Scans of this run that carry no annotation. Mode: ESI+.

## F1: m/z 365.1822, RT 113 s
- 129.1029|68
- 181.9598|76
- 205.0165|72
- 278.1529|81
- 303.0089|69
- 317.1086|82
- 330.8584|74
- 336.9191|74
- 363.2743|66
- 365.1783|1000

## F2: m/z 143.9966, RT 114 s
- 84.9609|730
- 97.0272|616
- 99.0163|59
- 102.9702|1000
- 124.9774|486
- 133.9785|476

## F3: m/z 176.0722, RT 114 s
- 133.9827|24
- 139.0490|27
- 141.0470|22
- 154.0554|85
- 155.0584|25
- 156.9684|25
- 158.0008|19
- 158.9856|21
- 162.1385|17
- 176.0700|1000

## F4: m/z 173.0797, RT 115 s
- 93.0685|162
- 97.0010|486
- 128.0223|305
- 132.0124|291
- 136.1076|162
- 154.0846|352
- 154.9858|548
- 156.9698|400
- 173.0791|1000

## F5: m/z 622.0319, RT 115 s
- 196.9601|129
- 227.9334|114
- 356.8700|104
- 365.8262|114
- 373.9705|239
- 401.8540|101
- 452.8293|101
- 510.5294|160
- 528.2026|134
- 622.0276|1000

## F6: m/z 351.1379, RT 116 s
- 167.1108|143
- 193.0359|165
- 218.2401|39
- 243.1301|130
- 263.0762|244
- 296.8690|276
- 305.0648|91
- 307.1127|263
- 349.1721|183
- 351.1377|1000

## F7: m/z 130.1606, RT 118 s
- 129.0526|305
- 130.0654|179
- 130.0864|423
- 130.1599|1000

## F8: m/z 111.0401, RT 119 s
- 79.0202|313
- 81.5215|380
- 92.3840|82
- 99.5329|1000
- 108.5351|377

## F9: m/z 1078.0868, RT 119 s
- 156.0740|55
- 157.0490|113
- 157.0848|1000
- 158.0854|180
- 161.0166|43
- 321.9362|50
- 629.1223|61
- 707.3496|56
- 807.0954|67
- 983.0301|43

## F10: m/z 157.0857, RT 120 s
- 95.0833|101
- 106.9931|79
- 113.0316|139
- 129.9831|117
- 139.0744|118
- 157.0831|1000

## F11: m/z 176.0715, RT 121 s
- 101.0271|17
- 110.0296|23
- 131.0055|16
- 132.0226|15
- 132.0428|54
- 140.9635|14
- 144.0989|16
- 154.0560|226
- 155.0613|17
- 176.0713|1000

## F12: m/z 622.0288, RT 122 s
- 161.0704|176
- 212.9154|107
- 248.9819|108
- 285.9709|125
- 477.9874|107
- 523.9440|125
- 539.9963|143
- 558.0174|106
- 558.5499|124
- 622.0289|1000

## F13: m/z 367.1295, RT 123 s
- 189.0424|31
- 207.0558|98
- 233.0728|146
- 251.0763|37
- 277.0972|226
- 279.0683|26
- 321.1231|1000
- 321.1684|28
- 322.1264|82
- 365.1842|66

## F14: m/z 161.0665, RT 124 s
- 100.9912|29
- 104.0267|18
- 117.0415|13
- 119.0013|22
- 126.0438|31
- 126.0706|22
- 139.0508|114
- 143.9992|18
- 148.0567|45
- 161.0651|1000

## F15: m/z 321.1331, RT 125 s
- 215.0619|44
- 237.0600|68
- 241.9469|64
- 271.9156|46
- 292.9370|43
- 304.1612|43
- 305.1572|44
- 311.1293|42
- 318.1532|60
- 321.1333|1000

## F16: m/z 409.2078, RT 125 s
- 256.0874|17
- 259.0107|23
- 267.0708|24
- 287.0518|26
- 290.9399|27
- 321.1335|16
- 346.0199|18
- 368.8784|16
- 373.3382|26
- 409.2048|1000

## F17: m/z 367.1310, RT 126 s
- 189.0406|62
- 207.0564|64
- 233.0701|142
- 251.0777|48
- 259.0852|27
- 277.0956|135
- 278.1044|30
- 321.1223|1000
- 322.1258|187
- 367.1270|34

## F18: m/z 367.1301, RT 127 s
- 189.0463|34
- 207.0557|32
- 233.0680|109
- 251.0800|92
- 277.0953|197
- 278.0973|23
- 321.1227|1000
- 322.1264|143
- 365.1310|21
- 367.1275|26

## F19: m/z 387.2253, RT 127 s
- 161.0638|241
- 225.1609|253
- 240.9716|270
- 246.1261|307
- 254.1499|294
- 263.8806|333
- 359.2528|248
- 367.9364|297
- 369.1127|304
- 387.2280|1000

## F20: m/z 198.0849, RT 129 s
- 142.9594|31
- 145.0526|49
- 154.0566|114
- 157.0924|36
- 174.9644|21
- 174.9882|27
- 176.0271|24
- 176.0719|135
- 176.9821|38
- 198.0840|1000

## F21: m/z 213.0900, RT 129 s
- 86.0658|209
- 145.0511|450
- 147.0491|147
- 153.1017|151
- 167.0632|213
- 169.0791|254
- 174.0321|209
- 191.0743|282
- 195.9410|237
- 213.0888|1000

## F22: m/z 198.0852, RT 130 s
- 145.0174|25
- 145.0548|17
- 154.0580|94
- 161.0913|14
- 161.9977|14
- 167.0646|14
- 175.0245|19
- 176.0709|123
- 189.0457|15
- 198.0836|1000

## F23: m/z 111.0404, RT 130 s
- 87.0058|1000
- 90.9581|812
- 92.0866|98
- 96.0108|656

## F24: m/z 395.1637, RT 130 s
- 233.1746|76
- 263.0789|183
- 307.1083|67
- 327.0800|59
- 336.8833|69
- 351.1344|176
- 365.4406|60
- 393.1721|112
- 393.1995|120
- 395.1632|1000

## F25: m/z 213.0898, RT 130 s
- 132.0391|263
- 145.0542|169
- 153.0232|205
- 156.0303|177
- 160.0597|380
- 167.0634|205
- 182.0675|56
- 194.9144|161
- 194.9823|157
- 213.0894|1000

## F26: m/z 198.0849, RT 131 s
- 101.0284|13
- 132.0446|34
- 145.0502|21
- 154.0568|203
- 167.0623|52
- 174.9705|12
- 175.0317|12
- 176.0702|247
- 187.0517|11
- 198.0835|1000

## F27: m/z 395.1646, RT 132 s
- 198.0282|48
- 201.0409|43
- 211.0540|48
- 263.0784|148
- 289.0687|56
- 307.1162|67
- 351.1292|181
- 366.1989|41
- 393.1680|69
- 395.1647|1000

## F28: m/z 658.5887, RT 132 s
- 154.0575|46
- 176.0739|120
- 185.0464|31
- 198.0831|1000
- 199.0828|54
- 518.2706|40
- 524.8998|47
- 528.5385|47
- 546.0292|43
- 554.0146|32

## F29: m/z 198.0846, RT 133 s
- 132.0482|11
- 145.0528|11
- 154.0572|67
- 163.0271|14
- 167.0655|18
- 176.0702|151
- 177.0720|11
- 189.0434|10
- 193.0403|7
- 198.0840|1000

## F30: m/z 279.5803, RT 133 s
- 163.0255|366
- 170.9948|485
- 185.0817|679
- 224.8991|336
- 259.0581|378
- 259.0990|405
- 261.9197|427
- 265.1312|382
- 268.0765|1000
- 278.0511|359

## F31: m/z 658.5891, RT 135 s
- 198.0830|1000
- 199.0809|57
- 439.8256|97
- 536.3206|71
- 541.0726|48
- 557.0610|53
- 570.8010|69
- 571.2815|40
- 573.8558|44
- 585.3176|103

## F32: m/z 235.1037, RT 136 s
- 148.0606|195
- 160.0536|205
- 191.0619|163
- 198.9286|188
- 213.0864|198
- 218.1051|104
- 235.1002|1000

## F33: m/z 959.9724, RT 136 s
- 185.0883|220
- 431.7241|185
- 491.0634|181
- 598.0507|171
- 824.8223|191
- 861.0311|181
- 941.0016|210
- 950.0255|275
- 957.9849|157
- 959.9662|1000

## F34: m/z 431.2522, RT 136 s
- 133.0976|182
- 145.0875|228
- 189.1144|286
- 207.1232|149
- 251.1575|172
- 291.0985|191
- 341.2232|137
- 357.2054|138
- 395.1621|512
- 431.2474|1000

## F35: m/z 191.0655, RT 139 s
- 105.9569|145
- 106.0374|271
- 120.9832|288
- 125.9861|168
- 136.9309|153
- 144.0042|196
- 160.9936|424
- 162.0109|212
- 179.0021|153
- 191.0641|1000

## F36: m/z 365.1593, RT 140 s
- 117.9910|34
- 234.1500|29
- 251.0807|29
- 277.0921|46
- 292.8456|59
- 320.2110|39
- 346.0848|32
- 358.0151|52
- 363.1598|94
- 365.1604|1000

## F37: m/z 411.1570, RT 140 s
- 207.0554|105
- 236.1189|76
- 317.9160|101
- 321.1287|140
- 352.9565|91
- 365.1506|1000
- 366.1504|130
- 367.1533|101
- 377.1933|76
- 409.1996|203

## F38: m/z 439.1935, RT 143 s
- 110.0781|59
- 325.7664|56
- 328.8168|71
- 369.3833|59
- 389.8554|62
- 395.1749|62
- 422.8238|76
- 424.2025|56
- 437.2052|163
- 439.1930|1000

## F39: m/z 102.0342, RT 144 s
- 79.0191|507
- 84.9597|501
- 88.0228|1000
- 97.0276|359

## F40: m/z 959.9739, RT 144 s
- 355.9049|229
- 423.2148|187
- 423.2524|181
- 443.1134|251
- 657.0252|160
- 671.0943|160
- 720.2131|192
- 945.0186|269
- 957.9987|171
- 959.9621|1000

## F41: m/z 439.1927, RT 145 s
- 207.0672|77
- 225.9089|111
- 260.0236|97
- 331.8941|91
- 334.1320|74
- 353.0951|89
- 356.0566|95
- 390.3475|76
- 437.2095|91
- 439.1912|1000

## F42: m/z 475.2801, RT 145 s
- 100.0366|75
- 101.0599|75
- 133.0876|285
- 145.0886|156
- 189.1069|79
- 232.0750|75
- 269.1570|100
- 350.8766|83
- 439.1850|132
- 475.2773|1000

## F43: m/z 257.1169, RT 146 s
- 158.1212|82
- 181.0665|94
- 187.9537|91
- 189.0418|63
- 189.0805|135
- 191.0756|70
- 204.0847|169
- 239.1490|81
- 240.9704|64
- 257.1153|1000

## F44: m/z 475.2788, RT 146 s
- 119.0745|533
- 133.0823|793
- 145.0860|1000
- 222.1939|480
- 263.1511|533
- 295.0072|498
- 317.0658|608
- 317.0983|498
- 381.7417|454
- 458.3153|467

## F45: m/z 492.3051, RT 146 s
- 90.0633|245
- 298.8321|303
- 313.1804|287
- 316.8547|235
- 371.2230|205
- 374.4537|226
- 395.1895|321
- 413.1477|239
- 475.2745|1000
- 476.2821|401

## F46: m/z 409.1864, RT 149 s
- 173.1348|33
- 210.1743|23
- 241.2191|26
- 242.1092|34
- 314.8583|36
- 350.1897|37
- 359.1858|23
- 386.8996|26
- 407.1901|112
- 409.1849|1000

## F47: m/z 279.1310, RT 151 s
- 160.0586|93
- 167.0695|125
- 182.0735|141
- 204.0838|90
- 211.0897|77
- 219.0577|74
- 226.0966|173
- 253.0944|82
- 257.1191|85
- 279.1317|1000

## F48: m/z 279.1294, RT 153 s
- 145.0259|67
- 151.0539|84
- 185.9164|99
- 187.0244|33
- 216.9261|78
- 251.0914|110
- 263.1955|78
- 268.1561|44
- 277.0938|69
- 279.1298|1000

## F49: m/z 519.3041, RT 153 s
- 133.0851|407
- 189.1073|263
- 213.1112|196
- 278.9552|183
- 395.1593|194
- 428.8428|222
- 498.4962|622
- 504.3840|204
- 507.4940|1000
- 517.0049|196

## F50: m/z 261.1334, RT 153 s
- 215.0412|47
- 230.9278|81
- 243.0190|123
- 243.2316|69
- 244.0047|44
- 249.9917|113
- 257.0082|70
- 261.1311|1000

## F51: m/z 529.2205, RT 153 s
- 372.9850|114
- 415.2601|105
- 444.8325|91
- 483.2055|179
- 484.2158|149
- 498.4935|353
- 499.4995|98
- 519.5050|177
- 524.1942|110
- 527.2479|1000

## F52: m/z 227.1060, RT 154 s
- 139.0536|14
- 161.0651|102
- 174.0738|15
- 183.0769|92
- 189.0423|58
- 196.0840|24
- 205.0909|310
- 206.0917|22
- 207.0544|50
- 227.1040|1000

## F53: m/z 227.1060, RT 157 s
- 91.0563|91
- 167.0698|90
- 183.0750|167
- 184.9787|113
- 189.0420|181
- 191.9416|75
- 205.0925|260
- 207.0506|48
- 221.0480|60
- 227.1039|1000

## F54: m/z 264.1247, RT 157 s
- 145.0549|22
- 152.0594|34
- 167.0648|67
- 174.0745|44
- 175.0257|25
- 189.0774|133
- 211.0923|51
- 242.1089|71
- 251.0806|36
- 264.1241|1000

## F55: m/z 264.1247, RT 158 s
- 145.0507|34
- 152.0577|45
- 155.0107|22
- 161.0686|29
- 167.0627|122
- 174.0744|61
- 189.0807|52
- 220.0954|27
- 242.1074|50
- 264.1234|1000

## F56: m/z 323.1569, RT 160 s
- 185.0240|75
- 189.0381|158
- 204.0800|74
- 239.0641|79
- 276.0865|87
- 278.1066|87
- 279.0416|77
- 301.1347|87
- 302.1115|117
- 323.1531|1000

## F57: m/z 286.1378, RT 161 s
- 156.0177|26
- 167.0638|22
- 189.0425|42
- 189.0812|28
- 242.1094|39
- 263.0772|46
- 264.0876|26
- 264.1232|140
- 277.1012|22
- 286.1357|1000

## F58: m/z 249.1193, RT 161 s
- 161.0657|26
- 183.0772|23
- 189.0415|23
- 196.0851|18
- 205.0920|51
- 207.0544|18
- 218.0985|23
- 227.1033|147
- 233.0694|36
- 249.1182|1000

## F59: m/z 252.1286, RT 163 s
- 182.0406|123
- 198.9295|276
- 200.9251|158
- 216.9395|324
- 220.1262|196
- 232.0708|148
- 234.9554|1000
- 235.8272|195
- 235.9560|177
- 236.1360|147

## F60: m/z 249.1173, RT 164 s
- 131.0900|463
- 157.0697|571
- 159.0814|1000
- 161.0645|554
- 171.0789|639
- 189.0926|768
- 198.0632|442
- 219.0953|476
- 227.0338|618
- 227.1177|549

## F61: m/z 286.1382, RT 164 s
- 92.0480|91
- 108.0450|260
- 156.0127|1000
- 157.0135|215
- 158.0057|83
- 174.0707|46
- 211.0927|73
- 264.1258|78
- 267.0869|49
- 286.1343|601

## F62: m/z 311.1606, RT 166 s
- 145.0888|23
- 193.0696|40
- 204.0893|30
- 257.8971|28
- 271.0124|32
- 294.9239|24
- 299.0576|23
- 304.1673|27
- 309.1508|161
- 311.1580|1000

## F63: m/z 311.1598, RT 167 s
- 157.0818|97
- 175.0768|116
- 189.1269|99
- 207.0671|116
- 227.0551|110
- 257.1349|130
- 278.9487|97
- 294.9180|176
- 299.1048|121
- 311.1590|1000

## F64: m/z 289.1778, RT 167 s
- 87.0413|234
- 89.0596|1000
- 101.0626|264
- 164.1015|194
- 175.0966|215
- 177.1104|372
- 230.0811|180
- 241.0373|201
- 252.9691|206
- 279.1420|278

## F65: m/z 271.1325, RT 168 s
- 174.0716|31
- 183.0813|21
- 189.0415|27
- 196.0875|20
- 207.0542|45
- 227.1076|31
- 233.0693|71
- 249.1172|150
- 251.0840|22
- 271.1310|1000

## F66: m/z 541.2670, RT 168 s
- 173.0918|40
- 181.0494|66
- 302.8635|39
- 498.4960|83
- 507.4981|143
- 508.0120|58
- 510.5089|42
- 539.2682|73
- 539.3054|43
- 541.2631|1000

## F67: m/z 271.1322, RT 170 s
- 198.9235|201
- 219.1041|503
- 219.8009|128
- 227.0162|409
- 234.9459|1000
- 236.9631|879
- 243.0169|597
- 249.0371|208
- 252.9628|362
- 260.9135|651

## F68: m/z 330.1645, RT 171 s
- 89.0618|31
- 133.0885|29
- 251.0822|27
- 255.1177|25
- 263.0819|29
- 286.1364|26
- 307.1062|29
- 308.1498|120
- 322.1813|36
- 330.1622|1000

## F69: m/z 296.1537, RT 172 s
- 93.0329|23
- 123.1198|22
- 133.0873|28
- 197.0909|27
- 211.0457|25
- 216.2505|28
- 252.1211|25
- 273.1354|25
- 294.1469|146
- 296.1512|1000

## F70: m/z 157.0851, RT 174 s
- 120.9843|32
- 157.0850|1000

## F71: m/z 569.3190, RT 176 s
- 110.0720|184
- 171.0534|188
- 431.8091|173
- 437.4628|223
- 495.7851|151
- 498.1683|155
- 542.7531|142
- 547.5234|181
- 549.2615|147
- 569.3258|1000

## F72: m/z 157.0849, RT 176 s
- 106.9589|27
- 113.9629|31
- 124.9688|14
- 157.0834|1000

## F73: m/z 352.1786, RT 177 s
- 167.0679|85
- 251.0760|103
- 318.1740|92
- 326.6529|83
- 327.1560|140
- 330.1607|107
- 330.6791|96
- 344.1958|163
- 345.1884|93
- 352.1763|1000

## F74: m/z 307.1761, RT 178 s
- 89.0588|933
- 129.0572|469
- 133.0907|1000
- 217.1068|419
- 221.9225|482
- 251.1502|482
- 260.9128|455
- 264.1137|423
- 270.9141|536
- 305.1640|797

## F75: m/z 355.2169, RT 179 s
- 89.0598|278
- 107.0735|305
- 133.0866|1000
- 177.1110|401
- 195.1354|229
- 196.1286|261
- 221.1345|346
- 283.1776|355
- 318.2400|248
- 327.2019|330

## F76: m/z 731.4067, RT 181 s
- 364.0972|124
- 474.8081|109
- 536.1401|175
- 544.1385|131
- 551.4402|118
- 572.6000|108
- 630.3409|179
- 636.5727|142
- 729.3828|109
- 731.4058|1000

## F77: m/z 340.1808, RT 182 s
- 89.0590|52
- 125.1281|36
- 133.0878|31
- 240.0825|32
- 284.8804|30
- 315.1119|27
- 329.6868|40
- 337.6674|31
- 338.1723|61
- 340.1784|1000

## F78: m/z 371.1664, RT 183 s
- 163.0279|234
- 195.9433|214
- 233.0639|338
- 295.1080|208
- 321.1170|350
- 337.6742|352
- 341.8670|178
- 348.1595|1000
- 348.6652|428
- 361.4455|186

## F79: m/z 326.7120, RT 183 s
- 89.0597|1000
- 133.0859|877
- 177.1199|542
- 179.0524|419
- 187.0400|359
- 193.1000|423
- 222.2284|334
- 295.0481|394
- 311.2090|394
- 325.1557|398

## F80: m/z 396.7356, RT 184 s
- 89.0441|756
- 89.0585|816
- 175.0328|870
- 194.0987|740
- 305.1472|779
- 309.0194|893
- 309.1331|824
- 338.9627|1000
- 388.7264|862
- 391.1862|748

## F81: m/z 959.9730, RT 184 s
- 248.0111|621
- 439.2463|1000
- 507.0948|735
- 511.8430|637
- 641.9378|886
- 728.6984|750
- 811.2745|810
- 835.8557|674
- 851.7911|773
- 957.9800|962

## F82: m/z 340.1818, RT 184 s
- 89.0620|331
- 133.0850|986
- 160.0433|327
- 177.1121|1000
- 221.1409|410
- 283.1748|503
- 298.0800|356
- 303.8967|561
- 310.0861|702
- 319.1404|489

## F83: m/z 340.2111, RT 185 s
- 89.0598|885
- 90.0632|73
- 133.0861|1000
- 134.0926|69
- 177.1133|467
- 199.1230|68
- 221.1419|149
- 239.1514|92
- 309.1888|59
- 327.1995|72

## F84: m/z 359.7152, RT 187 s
- 89.0607|1000
- 133.0855|963
- 134.0892|433
- 177.1147|629
- 227.0616|545
- 262.1277|808
- 263.0801|1000
- 271.9292|399
- 283.1970|390
- 351.1935|622

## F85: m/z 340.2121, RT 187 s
- 89.0604|185
- 102.0689|169
- 133.0876|1000
- 142.0918|156
- 155.1092|124
- 177.1115|297
- 198.0524|133
- 221.1368|316
- 263.0878|219
- 278.8731|156

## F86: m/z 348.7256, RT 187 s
- 89.0624|679
- 110.9736|442
- 147.0740|544
- 160.0307|428
- 166.0892|600
- 177.1146|540
- 221.1360|1000
- 281.0912|632
- 283.1720|549
- 340.1543|447

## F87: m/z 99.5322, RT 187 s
- 88.0218|386
- 88.4636|265
- 90.5261|1000
- 97.0279|349
- 99.5343|315

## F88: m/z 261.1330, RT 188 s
- 131.0822|36
- 171.0331|36
- 196.0869|87
- 207.0516|107
- 211.9962|50
- 216.1740|56
- 233.0824|48
- 249.0876|33
- 261.1310|1000

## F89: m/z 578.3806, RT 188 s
- 133.0852|253
- 227.0455|282
- 344.1355|290
- 404.2621|228
- 498.5565|290
- 519.2247|302
- 563.3138|239
- 563.3583|262
- 576.3170|284
- 578.3801|1000

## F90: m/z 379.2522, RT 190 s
- 89.0608|679
- 133.0858|1000
- 177.1133|692
- 262.1273|207
- 277.0973|336
- 321.1269|259
- 359.1870|290
- 362.2153|228
- 371.2264|233
- 373.2147|740

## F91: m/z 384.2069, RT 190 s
- 89.0592|60
- 107.0504|43
- 131.0701|39
- 166.0945|54
- 202.1147|38
- 276.1615|72
- 327.1992|46
- 373.2201|73
- 382.1997|77
- 384.2065|1000

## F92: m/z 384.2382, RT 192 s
- 89.0597|768
- 102.0681|68
- 133.0859|1000
- 155.0998|125
- 177.1126|552
- 199.1247|59
- 221.1395|154
- 239.1510|72
- 265.1657|70
- 283.1786|78

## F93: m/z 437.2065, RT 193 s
- 207.0553|146
- 233.0689|214
- 251.0799|193
- 277.0976|139
- 392.1828|104
- 403.2106|349
- 403.7101|159
- 414.2008|1000
- 414.7020|463
- 415.2025|97

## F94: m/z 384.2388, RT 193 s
- 89.0600|878
- 107.0709|214
- 117.0904|75
- 133.0864|1000
- 155.0976|102
- 177.1139|601
- 219.1216|78
- 221.1408|205
- 283.1722|172
- 328.2064|127

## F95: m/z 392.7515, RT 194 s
- 89.0584|856
- 102.0697|114
- 133.0861|1000
- 177.1117|768
- 199.0998|122
- 221.1373|371
- 241.1468|118
- 243.1484|115
- 283.1742|166
- 384.2420|149

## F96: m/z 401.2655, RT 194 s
- 89.0604|476
- 133.0844|1000
- 166.0899|211
- 177.1162|195
- 215.0522|176
- 232.7491|287
- 262.1241|185
- 298.9811|202
- 384.7372|204
- 395.2287|260

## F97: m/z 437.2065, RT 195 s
- 107.0481|77
- 133.0663|174
- 133.0860|144
- 139.0492|242
- 181.0494|59
- 403.2025|62
- 414.1988|146
- 414.7015|65
- 429.7288|63
- 435.1942|1000

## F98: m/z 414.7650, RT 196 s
- 89.0596|648
- 133.0862|1000
- 166.0900|134
- 177.1130|537
- 188.1035|116
- 199.1249|125
- 210.1178|100
- 221.1381|254
- 406.2488|170
- 406.7522|101

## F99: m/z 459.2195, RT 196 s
- 207.0542|172
- 233.0707|237
- 251.0804|213
- 277.0964|107
- 414.2013|109
- 425.2196|420
- 425.7227|199
- 436.2117|1000
- 436.7155|273
- 437.2120|194

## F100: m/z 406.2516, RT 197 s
- 89.0617|828
- 131.0683|110
- 133.0873|1000
- 134.0883|106
- 155.0994|184
- 177.1129|655
- 199.1301|130
- 221.1396|413
- 239.1514|127
- 283.1849|116

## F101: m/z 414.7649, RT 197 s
- 89.0615|681
- 103.0423|173
- 117.0907|156
- 124.0819|173
- 133.0858|1000
- 146.0924|166
- 175.0970|157
- 177.1145|664
- 221.1413|388
- 327.2011|145

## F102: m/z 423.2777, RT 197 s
- 89.0679|356
- 131.0701|294
- 133.0863|1000
- 164.1205|422
- 177.1124|529
- 221.1206|346
- 290.0813|387
- 345.9110|339
- 395.7377|356
- 406.2635|312

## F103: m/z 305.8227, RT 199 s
- 174.0736|77
- 207.0535|77
- 218.0958|88
- 233.0732|215
- 240.1116|130
- 251.0789|73
- 277.1048|77
- 284.1360|66
- 303.1147|65
- 305.8217|1000

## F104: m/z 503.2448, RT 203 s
- 207.0529|325
- 233.0704|342
- 277.1034|268
- 436.2057|192
- 458.7420|213
- 469.2556|509
- 469.7533|386
- 480.2403|1000
- 480.7424|752
- 481.2412|283

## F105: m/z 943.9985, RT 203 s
- 89.0627|35
- 133.0900|59
- 177.0882|32
- 177.1133|73
- 263.1523|33
- 353.2262|43
- 365.0330|48
- 736.9445|42
- 764.6187|34
- 943.9955|1000

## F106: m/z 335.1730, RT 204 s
- 189.0458|154
- 196.0877|165
- 207.0549|112
- 233.0719|213
- 240.1115|102
- 251.0808|166
- 262.1273|125
- 277.0985|222
- 321.1265|165
- 335.1717|1000

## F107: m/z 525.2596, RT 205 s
- 233.0703|273
- 251.0788|196
- 277.0960|258
- 480.2409|121
- 491.2620|416
- 491.7629|320
- 494.2708|221
- 502.2519|1000
- 502.7524|572
- 503.2570|200

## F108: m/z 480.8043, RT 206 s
- 89.0594|595
- 133.0852|1000
- 144.0818|79
- 177.1134|415
- 221.1367|195
- 232.1277|78
- 254.1436|120
- 265.1623|132
- 283.1748|119
- 480.8073|134

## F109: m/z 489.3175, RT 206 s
- 89.0608|769
- 133.0885|556
- 144.0776|319
- 177.1126|690
- 221.1336|302
- 239.1557|237
- 481.2965|310
- 483.2748|1000
- 483.7807|263
- 484.2807|176

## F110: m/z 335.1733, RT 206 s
- 87.0444|52
- 111.0736|51
- 133.0869|88
- 221.1412|82
- 233.0698|69
- 240.1096|95
- 253.0788|45
- 277.1003|45
- 333.0626|1000
- 335.1703|221

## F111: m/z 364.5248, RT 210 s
- 89.0598|1000
- 133.0867|655
- 177.1125|624
- 189.0448|362
- 221.1427|329
- 233.0731|701
- 251.0867|396
- 271.1280|322
- 277.0974|408
- 283.1757|453

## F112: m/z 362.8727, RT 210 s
- 89.0598|582
- 133.0863|831
- 152.0606|237
- 174.0742|171
- 177.1115|1000
- 221.1430|219
- 222.1416|174
- 233.0726|208
- 262.1288|238
- 327.2007|175

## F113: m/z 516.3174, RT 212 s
- 95.0075|391
- 133.0867|834
- 179.0396|427
- 424.8923|388
- 428.2610|316
- 459.3460|388
- 463.7971|319
- 501.3468|1000
- 505.2875|326
- 507.4990|906

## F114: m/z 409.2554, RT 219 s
- 89.0603|727
- 107.0711|177
- 117.0868|113
- 133.0860|1000
- 164.0993|122
- 177.1123|585
- 195.1222|109
- 210.1139|128
- 221.1428|297
- 327.1986|171

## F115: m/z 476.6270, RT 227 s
- 89.0600|591
- 107.0773|83
- 133.0866|1000
- 175.1007|85
- 177.1118|403
- 221.1383|163
- 283.1756|228
- 309.2137|82
- 327.1977|88
- 367.8723|90

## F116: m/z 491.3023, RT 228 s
- 89.0605|445
- 117.0914|85
- 131.0705|117
- 133.0862|1000
- 146.0996|83
- 155.1015|90
- 177.1130|540
- 221.1399|84
- 283.1762|165
- 327.1999|151

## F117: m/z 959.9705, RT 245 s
- 137.0572|183
- 233.0672|191
- 377.1281|221
- 474.3926|219
- 640.5956|219
- 666.7106|208
- 861.8533|194
- 940.9789|226
- 958.0320|206
- 959.9664|1000

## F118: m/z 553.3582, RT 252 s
- 89.0606|1000
- 103.0760|772
- 207.0533|757
- 233.0762|659
- 251.0840|651
- 501.1333|525
- 525.9512|506
- 547.6130|498
- 551.3204|616
- 551.8259|573

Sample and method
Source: Homo sapiens
Acquired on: maXis
Preparation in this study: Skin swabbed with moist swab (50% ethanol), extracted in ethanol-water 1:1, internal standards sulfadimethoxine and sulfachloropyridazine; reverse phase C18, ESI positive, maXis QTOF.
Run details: method: C18 reverse phase, ESI positive, maXis; extract: ethanol-water 1:1; material: facial skin swab; clinical group: healthy
Project: Shiseido skin samples
MassIVE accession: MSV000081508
